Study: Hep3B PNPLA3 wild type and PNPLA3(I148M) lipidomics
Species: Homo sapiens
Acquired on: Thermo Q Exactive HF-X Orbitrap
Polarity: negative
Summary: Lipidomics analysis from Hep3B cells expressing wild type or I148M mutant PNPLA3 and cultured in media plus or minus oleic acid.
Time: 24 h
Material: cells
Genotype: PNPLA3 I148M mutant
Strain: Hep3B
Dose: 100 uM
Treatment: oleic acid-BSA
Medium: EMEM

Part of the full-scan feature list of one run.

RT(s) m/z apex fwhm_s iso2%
621 1095.687 3.1e5 11 -
621 768.681 1.6e5 7 -
621 762.888 1.6e5 9 -
621 1511.031 1.4e5 4 -
621 960.454 1.4e5 9 -
621 769.698 6.3e4 6 -
621 721.586 2.0e5 15 -
621 756.409 1.4e5 4 -
622 1537.047 2.8e5 9 59
622 508.473 2.3e5 8 -
622 221.154 8.8e4 17 -
623 1094.684 3.6e5 12 -
623 876.576 1.6e5 13 -
623 1096.690 1.0e5 9 -
623 239.092 8.5e4 12 -
624 571.469 2.4e5 10 -
624 544.450 1.7e5 8 -
625 760.558 2.5e5 9 -
625 816.655 1.1e5 14 -
625 483.442 9.5e4 29 -
625 297.162 7.3e4 15 -
626 847.534 3.9e5 6 -
626 713.496 3.1e5 8 -
626 226.978 2.9e5 11 -
626 720.590 2.9e5 15 -
626 860.610 2.7e5 5 -
626 823.623 1.6e5 11 -
626 839.614 9.3e4 6 -
627 727.600 2.5e5 16 -
627 455.410 1.7e5 16 -
627 736.586 1.0e5 18 -
628 1458.146 2.8e5 10 56
628 859.586 2.7e5 13 -
628 743.595 2.2e5 19 -
628 1660.088 1.6e5 5 -
628 212.910 1.1e5 4 -
628 220.877 1.1e5 7 -
628 796.591 1.1e5 13 -
629 903.491 3.8e5 11 -
629 909.552 3.0e5 8 -
629 1570.053 2.1e5 8 -
629 971.479 1.8e5 11 -
629 794.556 1.5e5 11 -
629 857.494 1.4e5 8 -
629 222.878 1.4e5 17 -
629 228.905 1.2e5 4 -
629 816.607 1.2e5 30 -
629 293.176 3.9e5 66 -
629 299.919 3.9e5 5 -
629 873.458 2.1e5 3 -
629 887.513 1.2e5 7 -
629 411.384 1.1e5 17 -
629 699.617 1.1e5 13 -
630 701.584 3.3e5 14 -
630 774.935 2.6e5 8 -
630 1474.141 2.5e5 8 -
631 302.828 1.2e5 11 -
632 779.840 3.9e5 7 -
632 767.303 3.8e5 7 -
632 214.493 3.3e5 14 -
632 897.550 3.3e5 10 -
632 768.293 2.1e5 8 -
632 244.985 1.9e5 47 -
632 780.858 1.7e5 8 -
632 302.832 1.4e5 13 -
633 700.492 2.7e5 10 -
633 1544.086 1.5e5 5 -
634 753.595 1.5e5 3 -
634 467.446 1.2e5 37 -
635 753.554 3.6e5 7 -
635 747.203 3.4e5 8 -
636 747.951 3.8e5 8 -
636 688.496 1.5e5 4 -
636 932.632 1.4e5 6 -
636 748.670 1.3e5 8 -
636 748.632 3.0e5 6 -
636 1518.119 2.9e5 8 50
636 742.634 2.1e5 17 -
636 737.537 2.0e5 12 -
636 742.591 1.2e5 7 -
637 741.647 4.0e5 8 -
637 754.574 1.7e5 8 -
637 831.528 1.5e5 9 -
637 1511.095 9.1e4 5 -
637 835.533 8.8e4 6 -
637 1013.493 7.5e4 5 -
638 534.489 4.0e5 10 -
639 820.570 1.5e5 20 -
639 570.466 1.1e5 8 -
639 1026.254 8.8e4 4 -
641 481.332 2.9e5 7 -
641 1553.123 1.9e5 8 69
641 843.592 1.4e5 7 -
641 297.162 1.2e5 13 -
641 666.532 1.1e5 5 -
641 474.286 1.0e5 12 -
642 597.485 1.8e5 12 -
642 779.640 1.4e5 5 -
642 854.575 9.4e4 5 -
643 918.548 3.4e5 8 22
